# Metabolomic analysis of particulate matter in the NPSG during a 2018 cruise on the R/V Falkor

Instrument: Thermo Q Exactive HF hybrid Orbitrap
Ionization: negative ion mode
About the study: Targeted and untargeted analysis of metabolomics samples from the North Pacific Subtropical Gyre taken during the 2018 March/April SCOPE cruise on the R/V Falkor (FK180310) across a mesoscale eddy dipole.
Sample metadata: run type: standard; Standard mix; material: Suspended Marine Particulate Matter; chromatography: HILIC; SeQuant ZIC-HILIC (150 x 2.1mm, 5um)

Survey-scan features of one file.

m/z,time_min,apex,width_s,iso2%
116.927,0.08,2.9e7,3,-
96.987,0.08,3.9e6,5,-
99.925,0.08,1.4e6,3,-
255.233,0.10,5.1e7,4,-
106.040,0.10,4.7e7,3,3
283.265,0.10,4.0e7,3,-
61.987,0.10,3.1e7,4,-
66.009,0.10,2.4e7,3,-
109.040,0.10,1.6e7,3,-
91.029,0.10,1.5e7,3,-
85.998,0.10,1.4e7,4,-
145.051,0.10,1.2e7,4,7
120.056,0.10,1.2e7,3,-
135.944,0.10,1.2e7,3,-
130.040,0.10,1.1e7,3,-
93.008,0.10,1.0e7,3,-
204.970,0.10,1.0e7,4,-
157.123,0.10,9.9e6,4,-
132.056,0.10,9.3e6,3,-
99.005,0.10,9.2e6,4,-
270.943,0.10,8.2e6,5,-
157.051,0.10,8.2e6,4,-
105.045,0.10,8.0e6,3,-
92.024,0.10,7.5e6,3,-
90.009,0.10,7.3e6,3,-
65.997,0.10,7.0e6,3,-
121.051,0.10,6.9e6,3,-
117.020,0.10,6.6e6,4,-
82.040,0.10,6.3e6,3,-
159.067,0.10,6.2e6,4,-
107.024,0.10,6.2e6,3,-
116.024,0.10,6.2e6,3,-
148.051,0.10,6.1e6,3,-
136.051,0.10,5.7e6,4,-
82.029,0.10,5.5e6,6,-
109.998,0.10,5.5e6,4,-
118.040,0.10,5.5e6,3,-
277.925,0.10,5.4e6,3,-
94.004,0.10,5.0e6,3,-
164.977,0.10,4.8e6,3,-
60.016,0.10,4.5e6,5,-
133.051,0.10,4.5e6,3,-
171.067,0.10,4.4e6,4,-
141.016,0.10,4.4e6,4,-
137.940,0.10,4.3e6,3,-
144.056,0.10,4.2e6,3,-
171.960,0.10,4.1e6,3,-
96.056,0.10,3.9e6,3,-
123.055,0.10,3.8e6,3,-
147.067,0.10,3.8e6,3,-
172.062,0.10,3.7e6,3,-
81.045,0.10,3.6e6,4,-
97.040,0.10,3.5e6,3,-
134.071,0.10,3.4e6,3,-
173.083,0.10,3.3e6,4,-
143.107,0.10,3.3e6,5,-
121.040,0.10,3.2e6,3,-
237.932,0.10,3.2e6,3,-
198.078,0.10,3.1e6,3,-
171.138,0.10,3.1e6,4,-
112.984,0.10,3.0e6,4,-
119.024,0.10,2.9e6,3,-
119.060,0.10,2.8e6,3,-
199.170,0.10,2.8e6,4,-
150.066,0.10,2.8e6,4,-
175.062,0.10,2.7e6,3,-
67.029,0.10,2.7e6,3,-
115.075,0.10,2.7e6,5,-
269.212,0.10,2.6e6,4,-
85.003,0.10,2.6e6,3,-
161.082,0.10,2.6e6,3,-
343.897,0.10,2.6e6,3,-
186.078,0.10,2.5e6,3,-
72.992,0.10,2.5e6,4,-
161.046,0.10,2.5e6,3,-
162.067,0.10,2.5e6,3,-
147.030,0.10,2.4e6,6,-
108.056,0.10,2.4e6,3,-
189.078,0.10,2.4e6,3,-
149.046,0.10,2.4e6,3,-
187.098,0.10,2.3e6,4,-
104.024,0.10,2.3e6,3,-
160.062,0.10,2.3e6,3,-
187.062,0.10,2.2e6,3,-
124.014,0.10,2.2e6,5,-
79.029,0.10,2.2e6,3,-
133.040,0.10,2.2e6,3,-
132.019,0.10,2.2e6,3,-
297.244,0.10,2.1e6,4,-
200.094,0.10,2.1e6,4,-
160.051,0.10,2.1e6,3,-
94.029,0.10,2.1e6,4,-
185.083,0.10,2.0e6,5,-
120.019,0.10,2.0e6,3,-
173.046,0.10,2.0e6,3,-
171.102,0.10,1.9e6,4,-
111.055,0.10,1.9e6,4,-
135.055,0.10,1.9e6,3,-
150.030,0.10,1.9e6,4,-
177.078,0.10,1.7e6,3,-
